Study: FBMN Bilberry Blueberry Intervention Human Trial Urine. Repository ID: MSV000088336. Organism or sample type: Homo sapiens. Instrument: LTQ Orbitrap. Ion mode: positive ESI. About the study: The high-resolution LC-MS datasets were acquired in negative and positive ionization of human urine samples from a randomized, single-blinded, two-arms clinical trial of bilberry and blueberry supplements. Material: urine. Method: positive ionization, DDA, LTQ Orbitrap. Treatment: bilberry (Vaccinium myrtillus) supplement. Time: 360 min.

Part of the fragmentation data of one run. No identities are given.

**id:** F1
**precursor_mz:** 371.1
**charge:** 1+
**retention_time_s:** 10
#Peak m/z,I(rel)
91.7,187
91.7,162
91.7,209
91.7,163
91.8,120
91.8,108
120.2,149
128.1,137
128.1,118
191.2,166
191.3,143
191.3,165
191.3,111
191.8,126
200.7,182
239.5,131
262.8,123
283.7,338
316.2,135
341.5,443
343.3,119
355.1,999
$$$$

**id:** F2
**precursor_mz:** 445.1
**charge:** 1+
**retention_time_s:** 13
#Peak m/z,I(rel)
120.2,135
128.0,94
128.0,120
128.1,128
128.1,93
143.0,88
191.2,137
191.3,149
191.4,125
191.5,105
191.8,82
199.8,111
200.7,165
207.6,81
239.6,90
262.8,91
283.7,294
341.0,93
341.5,452
343.3,98
348.9,73
429.1,999
$$$$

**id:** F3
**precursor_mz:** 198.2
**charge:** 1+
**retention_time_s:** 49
#Peak m/z,I(rel)
53.6,49
53.6,58
53.6,40
53.6,31
53.6,33
53.7,28
68.9,34
85.0,517
85.4,24
115.0,33
142.9,31
154.9,87
170.9,999
189.0,278
$$$$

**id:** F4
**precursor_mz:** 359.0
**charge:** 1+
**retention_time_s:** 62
#Peak m/z,I(rel)
85.4,30
85.4,44
91.7,32
91.7,45
91.7,49
91.7,36
120.2,38
143.0,31
165.0,58
183.0,999
191.3,39
191.4,41
191.5,39
191.8,33
200.7,38
207.7,30
215.0,143
239.5,30
262.8,31
283.7,68
341.5,103
343.3,47
$$$$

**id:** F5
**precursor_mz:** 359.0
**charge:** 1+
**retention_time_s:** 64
#Peak m/z,I(rel)
85.4,72
91.7,50
91.7,50
91.7,58
91.8,48
91.8,40
120.2,50
128.1,39
143.0,48
183.0,999
191.3,54
191.4,47
191.5,40
191.6,42
191.8,39
200.7,53
215.0,539
239.5,39
262.8,35
283.7,89
341.4,134
343.3,40
$$$$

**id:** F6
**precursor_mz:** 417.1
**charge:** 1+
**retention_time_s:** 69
#Peak m/z,I(rel)
120.2,114
128.1,105
128.1,98
128.2,78
128.2,81
143.0,105
191.3,92
191.3,100
191.4,109
191.4,100
191.4,76
191.5,77
191.8,128
200.7,111
207.6,79
239.5,105
241.0,999
262.8,103
283.7,271
341.4,362
343.2,97
353.2,77
$$$$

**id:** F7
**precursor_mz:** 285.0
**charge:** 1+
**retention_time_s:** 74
#Peak m/z,I(rel)
68.9,160
68.9,114
68.9,84
68.9,79
69.0,59
76.9,39
85.4,112
91.7,123
91.8,86
128.1,65
128.1,69
128.2,72
143.0,60
157.0,31
177.1,999
191.3,75
191.5,99
199.8,48
200.7,84
224.0,33
262.8,59
$$$$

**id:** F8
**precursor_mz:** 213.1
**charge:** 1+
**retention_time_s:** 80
#Peak m/z,I(rel)
53.6,85
53.6,97
53.6,83
53.6,69
68.9,55
68.9,56
68.9,31
68.9,37
68.9,40
70.1,125
84.1,102
85.4,64
116.1,289
123.1,32
128.1,34
128.1,31
143.0,27
149.1,34
151.1,43
167.1,999
191.8,40
195.1,162
$$$$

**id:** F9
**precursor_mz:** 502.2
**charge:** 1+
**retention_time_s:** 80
#Peak m/z,I(rel)
128.1,42
128.1,50
128.1,42
128.1,37
143.0,46
145.0,76
182.1,62
191.3,50
191.3,40
191.4,48
191.4,39
191.5,40
191.6,37
191.8,53
200.7,55
239.5,47
283.7,110
321.1,999
341.4,161
343.3,43
467.2,106
474.9,39
$$$$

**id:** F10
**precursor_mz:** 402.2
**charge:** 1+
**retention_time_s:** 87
#Peak m/z,I(rel)
128.1,146
128.1,139
128.2,156
143.0,145
163.1,152
173.0,191
191.3,119
191.3,186
191.3,137
191.4,125
191.5,191
191.6,162
199.8,134
200.7,194
208.1,225
226.1,187
226.1,999
283.7,374
321.1,293
341.4,483
353.2,282
384.1,121
$$$$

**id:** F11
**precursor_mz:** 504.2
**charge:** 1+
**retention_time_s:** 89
#Peak m/z,I(rel)
128.1,104
128.1,128
128.1,122
143.0,131
191.3,141
191.4,165
191.4,104
191.4,140
191.5,144
191.6,122
191.8,135
200.7,150
239.5,160
262.8,161
283.7,373
307.7,131
341.4,486
343.3,106
371.1,169
389.1,999
467.2,347
474.9,137
$$$$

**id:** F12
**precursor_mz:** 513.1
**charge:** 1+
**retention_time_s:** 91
#Peak m/z,I(rel)
143.0,121
191.3,145
191.3,98
191.4,155
191.5,105
191.5,99
191.8,119
200.7,144
223.0,126
239.5,125
262.8,88
283.7,260
285.1,321
298.1,109
316.4,87
341.4,317
343.3,100
420.1,286
438.1,999
467.2,253
475.0,114
495.1,107
$$$$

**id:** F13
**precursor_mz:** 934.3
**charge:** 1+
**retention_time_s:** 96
#Peak m/z,I(rel)
247.5,27
250.5,24
262.8,44
273.4,32
283.7,120
307.7,30
341.3,30
341.4,169
341.6,26
343.3,47
348.9,29
467.2,106
474.9,38
572.1,103
642.2,65
672.8,106
683.8,44
692.3,25
788.3,999
788.7,25
799.1,26
854.6,157
$$$$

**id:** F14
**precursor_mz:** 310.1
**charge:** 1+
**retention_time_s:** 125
#Peak m/z,I(rel)
85.4,62
85.4,61
91.7,56
91.7,57
91.7,70
91.7,71
91.8,56
120.1,100
120.2,68
143.0,67
166.1,311
178.1,106
191.4,55
191.4,50
191.8,54
200.7,73
239.5,53
262.8,61
264.1,288
282.1,81
283.7,145
292.1,999
$$$$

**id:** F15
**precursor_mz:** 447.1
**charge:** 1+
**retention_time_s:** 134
#Peak m/z,I(rel)
120.2,203
128.1,159
128.1,112
128.1,111
128.2,129
143.0,121
191.3,125
191.3,193
191.4,143
191.4,106
191.5,173
191.8,175
199.8,113
200.7,175
239.6,148
253.1,200
262.8,221
271.1,999
283.7,345
341.4,471
343.3,186
431.1,260
$$$$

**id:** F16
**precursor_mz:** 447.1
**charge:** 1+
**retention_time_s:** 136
#Peak m/z,I(rel)
120.2,116
128.1,125
128.1,104
128.1,104
143.0,137
191.3,112
191.4,112
191.4,92
191.5,106
191.6,127
191.8,151
200.7,155
239.6,116
253.1,254
262.8,133
271.1,999
283.7,269
303.1,122
307.7,90
341.4,387
343.3,110
431.1,209
$$$$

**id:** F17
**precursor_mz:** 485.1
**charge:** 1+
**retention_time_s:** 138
#Peak m/z,I(rel)
120.2,84
128.1,53
128.1,79
128.1,51
143.0,61
191.3,60
191.4,52
191.4,61
191.5,70
191.5,49
191.5,53
191.8,73
199.8,49
200.7,87
239.5,74
262.8,59
283.7,170
309.0,999
341.4,218
343.3,67
467.2,140
474.9,58
$$$$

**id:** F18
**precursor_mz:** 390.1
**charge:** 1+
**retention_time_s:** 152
#Peak m/z,I(rel)
120.2,53
128.1,48
128.1,37
143.0,50
191.3,44
191.3,46
191.4,41
191.4,43
191.5,54
191.5,39
191.6,39
191.8,56
196.1,106
200.7,58
214.1,999
239.5,45
262.8,38
283.7,105
307.7,38
341.4,129
341.5,56
343.3,44
$$$$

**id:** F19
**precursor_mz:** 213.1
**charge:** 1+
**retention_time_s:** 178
#Peak m/z,I(rel)
53.6,199
53.6,285
53.6,279
53.7,183
53.7,150
68.9,143
68.9,136
68.9,94
68.9,98
69.0,76
84.1,281
85.3,129
128.1,92
128.1,100
130.1,669
143.0,80
150.1,211
167.1,124
168.1,84
178.1,77
185.1,999
195.1,141
$$$$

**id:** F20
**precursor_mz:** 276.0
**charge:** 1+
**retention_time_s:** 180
#Peak m/z,I(rel)
68.9,48
68.9,100
68.9,74
68.9,51
69.0,45
85.3,71
91.7,74
91.8,40
91.8,43
120.2,37
121.0,250
143.0,47
178.0,64
191.4,49
191.8,41
196.1,999
200.7,44
201.0,213
230.0,50
239.5,35
258.0,302
262.8,36
$$$$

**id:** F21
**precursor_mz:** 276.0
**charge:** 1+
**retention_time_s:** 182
#Peak m/z,I(rel)
68.9,184
68.9,220
68.9,97
68.9,123
69.0,101
69.0,79
85.4,169
91.7,141
91.7,163
120.2,106
121.0,259
128.1,136
143.0,113
191.0,160
191.4,108
191.8,126
196.1,999
200.7,115
201.0,283
239.5,107
258.0,312
262.8,86
$$$$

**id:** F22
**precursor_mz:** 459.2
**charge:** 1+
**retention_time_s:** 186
#Peak m/z,I(rel)
128.1,82
128.1,69
128.1,90
128.2,70
143.0,96
173.1,122
191.3,86
191.4,85
191.4,132
191.5,82
191.5,84
191.6,76
197.1,397
200.7,100
262.8,101
283.1,113
283.7,206
326.1,999
341.4,295
343.2,74
353.2,156
441.2,161
$$$$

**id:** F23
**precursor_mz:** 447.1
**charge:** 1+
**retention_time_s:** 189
#Peak m/z,I(rel)
127.0,126
128.1,85
128.1,126
128.2,76
143.0,116
168.2,72
173.1,145
191.3,109
191.4,126
191.5,134
200.7,139
207.6,79
253.1,122
262.8,109
271.1,999
283.7,270
316.3,74
341.5,220
343.3,92
353.2,170
403.0,69
431.1,218
$$$$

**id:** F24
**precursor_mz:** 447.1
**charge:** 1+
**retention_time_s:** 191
#Peak m/z,I(rel)
120.2,103
127.0,91
128.0,88
128.1,91
128.2,84
143.0,92
168.2,77
191.3,92
191.3,103
191.3,79
191.4,95
191.5,108
191.5,103
191.8,84
200.7,115
253.1,88
262.8,87
271.1,999
283.7,247
341.5,318
343.3,91
431.1,172
$$$$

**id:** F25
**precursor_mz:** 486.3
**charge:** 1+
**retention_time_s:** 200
#Peak m/z,I(rel)
120.2,139
128.1,179
128.2,133
143.0,139
191.3,173
191.4,210
191.4,176
191.8,170
200.7,196
239.5,135
246.2,368
262.8,161
283.7,392
307.7,133
341.4,555
343.3,158
369.2,258
387.2,999
440.2,165
450.2,218
467.2,308
468.2,674
$$$$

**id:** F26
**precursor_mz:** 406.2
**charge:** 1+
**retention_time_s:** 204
#Peak m/z,I(rel)
120.2,93
128.1,73
128.1,69
128.1,129
128.2,80
143.0,79
191.3,66
191.4,106
191.4,92
191.5,81
191.5,87
191.6,76
191.8,98
199.8,78
200.7,124
230.1,999
239.6,76
262.8,96
283.7,272
341.4,249
341.5,85
343.3,117
$$$$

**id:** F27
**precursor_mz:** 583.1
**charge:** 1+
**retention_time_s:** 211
#Peak m/z,I(rel)
157.0,36
191.3,32
191.4,57
191.4,53
191.5,39
191.5,38
191.5,47
191.6,38
191.6,32
197.1,999
200.7,62
239.6,61
262.8,36
283.7,121
341.4,37
341.5,137
341.5,34
353.2,32
393.1,488
467.2,105
475.0,45
572.2,115
$$$$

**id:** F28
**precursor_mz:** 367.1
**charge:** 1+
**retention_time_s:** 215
#Peak m/z,I(rel)
91.7,138
91.7,152
95.9,53
128.1,104
128.2,161
143.0,86
173.1,54
191.3,127
191.4,187
191.5,154
199.8,79
200.7,150
229.1,163
238.0,64
262.8,140
283.7,256
331.1,173
341.1,57
341.4,425
343.3,149
349.1,999
353.2,135
$$$$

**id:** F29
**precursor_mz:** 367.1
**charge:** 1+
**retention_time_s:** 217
#Peak m/z,I(rel)
91.7,135
91.7,139
91.7,153
91.7,180
91.8,126
91.8,146
120.2,152
128.1,124
143.0,123
191.4,139
191.5,133
191.5,134
191.6,122
191.8,123
200.7,207
229.1,274
262.8,129
283.7,351
331.1,176
341.5,488
343.3,120
349.1,999
$$$$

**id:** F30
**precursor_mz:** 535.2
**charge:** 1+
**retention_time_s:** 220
#Peak m/z,I(rel)
191.1,67
192.1,239
193.1,108
210.1,999
341.4,25
$$$$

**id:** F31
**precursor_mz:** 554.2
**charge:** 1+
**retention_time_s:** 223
#Peak m/z,I(rel)
143.0,34
191.1,93
191.4,44
191.5,42
191.6,35
191.6,41
191.6,27
191.7,32
191.8,42
192.1,393
193.1,153
200.7,48
210.1,999
239.5,33
262.8,30
283.7,88
307.7,31
341.3,27
341.4,134
343.3,42
467.2,88
474.9,30
$$$$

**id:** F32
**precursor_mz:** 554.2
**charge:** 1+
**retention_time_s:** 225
#Peak m/z,I(rel)
143.0,76
191.1,134
191.4,91
191.4,91
191.5,70
191.5,60
191.5,71
191.6,99
191.6,92
191.8,122
192.1,377
193.1,174
199.8,64
200.7,100
210.1,999
239.5,91
262.8,91
283.7,174
307.7,61
341.4,294
343.3,82
467.2,181
$$$$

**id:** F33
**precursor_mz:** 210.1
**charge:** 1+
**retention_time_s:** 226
#Peak m/z,I(rel)
191.1,265
192.1,999
193.1,493
$$$$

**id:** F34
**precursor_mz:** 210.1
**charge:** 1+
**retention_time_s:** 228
#Peak m/z,I(rel)
53.7,162
53.7,116
53.7,92
68.9,38
68.9,87
68.9,48
68.9,67
68.9,43
69.0,55
69.0,38
85.4,68
91.7,65
128.1,46
143.0,42
191.1,256
191.4,72
191.8,44
192.1,999
193.1,495
199.8,30
$$$$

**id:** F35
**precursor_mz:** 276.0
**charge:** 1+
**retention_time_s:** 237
#Peak m/z,I(rel)
68.9,173
68.9,189
68.9,207
68.9,177
68.9,163
69.0,191
85.4,172
88.8,109
91.7,176
91.8,146
120.2,134
121.0,171
128.1,164
143.0,134
191.4,126
191.8,135
196.1,999
200.7,140
201.0,229
239.5,124
258.0,352
262.8,129
$$$$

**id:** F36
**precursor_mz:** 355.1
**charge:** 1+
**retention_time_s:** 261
#Peak m/z,I(rel)
85.4,79
85.4,78
91.7,75
91.7,131
91.8,89
91.8,71
91.8,84
120.2,84
143.0,91
164.1,139
181.1,653
191.4,74
191.5,76
191.8,103
200.7,97
283.7,187
287.0,72
304.1,509
322.1,136
340.1,999
341.5,173
343.3,81
$$$$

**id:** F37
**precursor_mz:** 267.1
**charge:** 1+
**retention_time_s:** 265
#Peak m/z,I(rel)
68.9,133
68.9,147
68.9,76
68.9,77
84.1,71
85.4,87
91.7,80
91.8,112
128.1,67
162.1,120
164.1,790
179.1,339
181.1,100
191.4,65
204.1,114
208.1,453
221.1,348
222.1,162
225.1,343
231.1,82
249.1,999
262.8,77
$$$$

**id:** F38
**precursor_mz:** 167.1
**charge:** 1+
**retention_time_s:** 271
#Peak m/z,I(rel)
53.6,283
53.6,300
53.6,279
53.7,379
53.7,234
68.9,250
68.9,109
68.9,201
68.9,144
69.0,137
69.0,117
84.1,229
85.4,217
91.7,200
110.0,92
123.1,77
125.1,999
128.1,119
128.2,90
139.1,94
143.0,110
149.1,185
$$$$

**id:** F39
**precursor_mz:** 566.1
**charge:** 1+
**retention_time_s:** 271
#Peak m/z,I(rel)
283.7,32
310.1,422
341.5,42
390.1,999
467.2,30
486.1,446
$$$$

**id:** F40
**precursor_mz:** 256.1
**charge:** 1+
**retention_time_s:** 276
#Peak m/z,I(rel)
68.9,67
68.9,103
68.9,105
68.9,79
68.9,83
69.0,58
85.4,93
91.7,97
91.8,64
120.2,66
128.1,47
128.1,63
143.0,44
188.1,263
191.3,77
200.7,75
207.7,60
212.1,123
220.2,64
238.1,175
238.2,149
239.1,999
$$$$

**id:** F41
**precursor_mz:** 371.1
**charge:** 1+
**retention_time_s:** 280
#Peak m/z,I(rel)
91.7,134
91.7,161
91.7,128
91.8,168
120.2,173
128.1,129
128.2,132
143.0,139
149.1,125
177.1,599
191.3,121
191.4,137
191.4,125
191.8,151
195.1,129
195.1,999
200.7,177
239.5,132
262.8,122
283.7,286
341.5,452
355.1,661
$$$$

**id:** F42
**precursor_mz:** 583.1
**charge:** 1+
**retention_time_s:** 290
#Peak m/z,I(rel)
275.0,138
283.7,87
319.0,126
341.4,130
343.1,96
360.1,175
386.1,63
393.1,258
411.1,74
437.1,99
447.1,120
467.2,87
478.1,367
481.1,60
495.2,262
504.1,217
521.1,580
522.1,131
539.2,966
565.1,999
566.1,288
572.1,82
$$$$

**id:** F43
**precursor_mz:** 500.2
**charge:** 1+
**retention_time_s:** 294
#Peak m/z,I(rel)
128.1,40
128.1,43
128.2,44
143.0,46
191.3,45
191.4,53
191.4,40
191.4,51
191.5,49
191.5,44
191.6,60
191.8,52
200.7,60
239.5,50
262.8,54
283.7,115
324.1,999
341.3,50
341.4,86
341.5,105
343.3,45
467.2,102
$$$$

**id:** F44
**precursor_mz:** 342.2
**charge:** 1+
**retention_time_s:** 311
#Peak m/z,I(rel)
85.4,190
91.7,183
91.8,205
91.8,139
120.2,154
128.1,140
135.1,181
143.0,161
163.1,999
181.1,685
191.0,705
191.4,136
191.5,170
191.8,172
200.7,145
239.5,149
262.8,147
265.1,525
283.7,345
298.1,145
324.2,175
325.1,220
$$$$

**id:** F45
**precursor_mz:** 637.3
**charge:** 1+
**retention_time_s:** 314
#Peak m/z,I(rel)
191.3,55
191.4,46
191.4,63
191.4,72
191.8,79
200.7,70
239.5,58
262.8,68
283.7,138
341.5,208
341.6,57
343.3,57
379.3,67
397.3,323
443.3,999
461.3,67
467.2,123
474.9,59
572.1,122
573.3,75
591.3,426
619.3,51
$$$$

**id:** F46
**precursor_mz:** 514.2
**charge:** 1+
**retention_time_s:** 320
#Peak m/z,I(rel)
143.0,43
191.3,46
191.4,37
191.4,48
191.4,29
191.5,55
191.5,42
191.6,30
191.8,58
199.8,32
200.7,64
239.5,43
262.8,35
262.8,28
283.7,105
316.4,29
338.1,999
341.5,155
348.9,28
467.2,79
467.3,35
474.9,37
$$$$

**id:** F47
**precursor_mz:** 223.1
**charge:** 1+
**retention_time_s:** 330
#Peak m/z,I(rel)
53.6,400
53.6,502
53.7,529
53.7,360
53.7,362
68.9,354
68.9,344
68.9,232
69.0,156
85.4,247
128.1,169
143.0,171
148.0,297
163.1,160
177.1,416
205.1,999
206.0,338
$$$$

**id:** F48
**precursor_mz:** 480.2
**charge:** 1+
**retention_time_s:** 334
#Peak m/z,I(rel)
120.2,141
128.1,149
128.1,132
143.0,120
191.3,147
191.4,121
191.4,117
191.5,127
191.5,124
191.6,116
191.8,151
200.7,155
203.1,999
207.7,145
262.8,142
283.7,316
304.1,737
304.2,795
341.4,427
343.3,131
379.1,185
467.2,303
$$$$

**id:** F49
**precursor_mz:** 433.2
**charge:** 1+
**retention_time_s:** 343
#Peak m/z,I(rel)
128.1,24
130.1,74
144.1,129
151.1,69
169.1,81
191.4,28
191.5,24
200.7,25
253.1,999
283.7,47
298.2,351
304.2,30
312.2,29
314.2,55
320.9,38
322.9,34
341.5,78
343.3,24
346.2,35
372.2,54
374.2,235
416.2,71
$$$$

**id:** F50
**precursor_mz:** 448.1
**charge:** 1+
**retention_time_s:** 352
#Peak m/z,I(rel)
120.2,108
128.2,83
128.2,75
128.2,105
143.0,121
191.4,89
191.4,99
191.5,92
191.5,99
191.5,80
191.6,85
191.6,96
191.6,107
197.1,76
200.7,138
239.5,95
262.8,81
283.7,276
341.5,387
341.6,74
343.2,120
368.2,999
$$$$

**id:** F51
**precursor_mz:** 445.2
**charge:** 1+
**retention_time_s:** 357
#Peak m/z,I(rel)
120.2,89
128.1,69
128.2,64
143.0,83
191.4,94
191.4,94
191.4,87
191.8,74
200.7,95
207.6,66
233.2,63
239.5,68
251.2,999
262.8,73
269.1,95
269.2,374
283.7,188
341.4,66
341.5,238
341.5,66
343.3,73
429.1,392
$$$$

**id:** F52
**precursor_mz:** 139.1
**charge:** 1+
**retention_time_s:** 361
#Peak m/z,I(rel)
53.6,200
53.7,128
53.7,101
53.7,91
68.9,97
68.9,76
68.9,56
68.9,98
68.9,64
76.9,42
79.1,214
83.1,119
85.4,82
91.1,68
91.7,82
93.1,947
95.0,740
97.1,391
103.1,86
111.1,983
121.1,999
128.1,56
$$$$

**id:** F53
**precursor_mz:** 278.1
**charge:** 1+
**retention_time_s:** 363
#Peak m/z,I(rel)
68.9,167
68.9,259
68.9,194
68.9,259
68.9,166
68.9,206
69.0,180
69.0,174
85.4,217
91.7,160
91.7,229
120.2,180
128.1,163
128.1,156
143.0,182
191.3,191
191.5,171
191.8,191
200.7,192
232.1,163
260.1,999
262.8,125
$$$$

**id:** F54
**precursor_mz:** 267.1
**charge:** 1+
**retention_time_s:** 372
#Peak m/z,I(rel)
131.1,25
145.1,30
149.1,639
163.1,69
167.1,58
182.0,60
187.1,46
203.1,172
205.1,110
207.1,25
211.1,39
221.1,331
223.1,110
231.1,758
239.1,113
248.1,20
249.1,999
249.2,22
$$$$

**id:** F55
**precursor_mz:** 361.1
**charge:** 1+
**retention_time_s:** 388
#Peak m/z,I(rel)
85.4,232
85.4,136
91.7,166
91.7,146
91.7,159
91.8,192
120.2,150
178.1,181
191.4,161
191.4,188
191.5,145
200.7,182
239.5,143
262.8,139
273.1,189
283.1,141
283.7,354
315.1,406
333.1,999
341.5,465
343.1,730
343.3,161
$$$$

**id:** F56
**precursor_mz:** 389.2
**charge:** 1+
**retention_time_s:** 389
#Peak m/z,I(rel)
120.2,96
128.1,100
128.1,74
128.1,94
128.2,86
143.0,85
150.1,91
191.3,92
191.3,82
191.4,78
191.4,77
191.4,97
191.5,83
191.8,82
195.1,107
200.7,121
239.6,78
262.8,73
283.7,192
341.5,296
343.2,71
372.2,999
$$$$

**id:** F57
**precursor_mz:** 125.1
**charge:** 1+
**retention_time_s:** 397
#Peak m/z,I(rel)
53.6,317
53.6,485
53.6,343
53.7,597
53.7,310
55.1,325
67.1,241
68.9,279
68.9,298
68.9,188
69.1,235
79.1,671
81.1,416
83.0,470
85.4,264
91.7,213
97.1,942
107.1,999
$$$$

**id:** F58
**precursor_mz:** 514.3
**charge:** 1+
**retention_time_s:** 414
#Peak m/z,I(rel)
191.4,29
191.4,37
191.5,22
191.5,23
191.5,31
191.8,21
200.7,28
262.8,21
283.7,74
303.2,90
321.2,122
341.4,28
341.5,100
343.2,26
467.2,54
474.9,20
479.2,181
480.8,29
497.2,999
$$$$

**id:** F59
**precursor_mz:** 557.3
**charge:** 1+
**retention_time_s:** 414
#Peak m/z,I(rel)
191.4,24
191.8,22
200.7,21
257.2,37
283.7,43
285.2,35
303.2,398
321.2,380
341.5,63
343.3,21
467.2,35
479.2,420
497.2,999
$$$$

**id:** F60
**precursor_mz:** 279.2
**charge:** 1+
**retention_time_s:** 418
#Peak m/z,I(rel)
68.9,43
68.9,46
68.9,27
68.9,33
69.0,27
85.4,26
86.1,999
87.1,123
91.7,33
91.7,37
128.1,28
143.0,24
165.1,332
168.1,53
173.1,27
191.3,31
193.1,132
194.1,39
200.7,29
260.2,169
261.1,576
262.8,23
$$$$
